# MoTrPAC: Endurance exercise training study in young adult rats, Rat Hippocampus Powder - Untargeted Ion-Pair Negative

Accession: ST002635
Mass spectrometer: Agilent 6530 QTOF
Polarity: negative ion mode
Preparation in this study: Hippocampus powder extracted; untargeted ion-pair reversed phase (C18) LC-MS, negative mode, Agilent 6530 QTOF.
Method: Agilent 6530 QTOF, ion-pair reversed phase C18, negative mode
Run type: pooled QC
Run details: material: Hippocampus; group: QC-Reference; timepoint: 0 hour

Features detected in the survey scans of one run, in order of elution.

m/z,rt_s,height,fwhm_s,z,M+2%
889.993,71,1.2e3,8,-,-
471.152,74,2.1e3,4,-,-
292.058,74,2.1e3,3,-,-
214.049,74,1.9e3,7,-,-
542.215,74,1.8e3,4,-,-
325.125,74,1.0e3,5,-,-
1145.342,75,2.5e3,4,1,-
659.267,75,2.5e3,4,-,-
573.219,75,2.5e3,5,-,-
528.108,75,2.4e3,6,1,-
785.205,75,2.2e3,6,-,-
1020.329,75,1.9e3,5,-,-
549.161,75,1.6e3,4,-,-
1035.235,75,1.5e3,6,-,-
910.220,75,1.5e3,4,-,-
1160.254,75,1.4e3,4,-,-
925.336,75,7.8e2,5,-,-
868.175,75,7.3e2,7,-,-
653.123,76,2.4e3,5,1,-
1001.107,76,2.4e3,3,-,-
971.209,76,2.4e3,4,-,-
846.196,76,2.4e3,4,-,-
903.149,76,2.3e3,4,-,-
721.183,76,2.3e3,5,1,-
589.092,76,2.3e3,4,-,-
839.124,76,2.2e3,5,-,-
714.109,76,2.1e3,4,-,-
964.138,76,1.9e3,4,-,-
626.064,76,1.9e3,4,-,-
896.076,76,1.8e3,3,-,-
1153.180,76,1.7e3,5,-,-
521.034,76,1.7e3,6,-,-
1123.265,76,1.5e3,4,-,-
1028.162,76,1.5e3,5,-,-
998.245,76,1.3e3,3,-,-
741.145,76,1.2e3,4,-,-
596.165,76,1.2e3,4,-,-
669.089,76,9.0e2,4,-,-
794.105,76,8.2e2,4,-,-
1155.176,76,7.4e2,4,-,-
126.005,77,2.2e3,6,-,-
771.063,77,2.1e3,4,-,-
1043.222,77,1.4e3,4,-,-
374.038,77,1.4e3,6,-,-
646.047,77,1.2e3,5,-,-
873.232,77,1.2e3,5,-,-
1036.150,77,1.1e3,4,-,-
466.125,77,1.1e3,8,-,-
1045.223,77,8.0e2,6,-,-
1144.320,77,7.3e2,4,-,-
913.133,77,6.8e2,4,-,-
1118.200,77,6.2e2,4,-,-
1012.235,78,2.4e3,4,-,-
668.178,78,2.4e3,5,-,-
769.282,78,2.0e3,4,-,-
1137.252,78,1.7e3,4,-,-
132.924,78,1.7e3,8,-,-
346.094,78,1.6e3,5,-,-
918.209,78,1.6e3,4,-,-
894.299,78,1.4e3,4,-,-
1050.288,78,8.0e2,5,-,-
689.232,78,7.9e2,5,-,-
99.927,78,7.8e2,8,-,-
1167.223,78,6.2e2,4,-,-
603.193,78,6.0e2,4,-,-
387.165,79,1.9e3,5,-,-
115.921,79,1.8e3,7,-,-
242.960,79,1.7e3,5,-,-
886.207,79,1.4e3,4,-,-
276.988,79,1.0e3,7,-,-
768.262,79,9.0e2,5,-,-
564.219,79,8.8e2,5,-,-
784.187,79,8.3e2,5,-,-
669.204,79,7.4e2,13,-,-
174.088,79,6.1e2,5,-,-
327.124,81,8.6e2,4,-,-
1081.939,82,9.0e2,6,-,-
1051.946,84,1.3e3,9,1,-
307.074,84,1.3e3,5,-,-
448.093,85,1.3e3,4,-,-
1079.942,85,1.1e3,9,-,-
506.145,86,1.4e3,10,-,-
425.147,86,9.2e2,10,-,-
323.079,87,1.7e3,10,-,-
982.992,87,1.6e3,42,-,-
647.161,87,1.5e3,13,-,-
830.227,87,1.4e3,12,1,-
689.209,87,1.3e3,10,-,-
296.135,87,1.3e3,9,-,-
1031.171,87,7.0e2,10,-,-
320.076,87,6.0e2,9,-,-
971.246,88,9.2e2,11,-,-
413.122,88,8.4e2,6,-,-
854.129,88,6.9e2,11,-,-
828.262,88,6.6e2,7,-,-
824.164,88,6.6e2,8,-,-
198.075,89,1.8e3,8,-,-
116.072,89,1.8e3,8,-,-
59.015,89,1.2e3,9,-,-
303.013,89,1.2e3,15,-,-
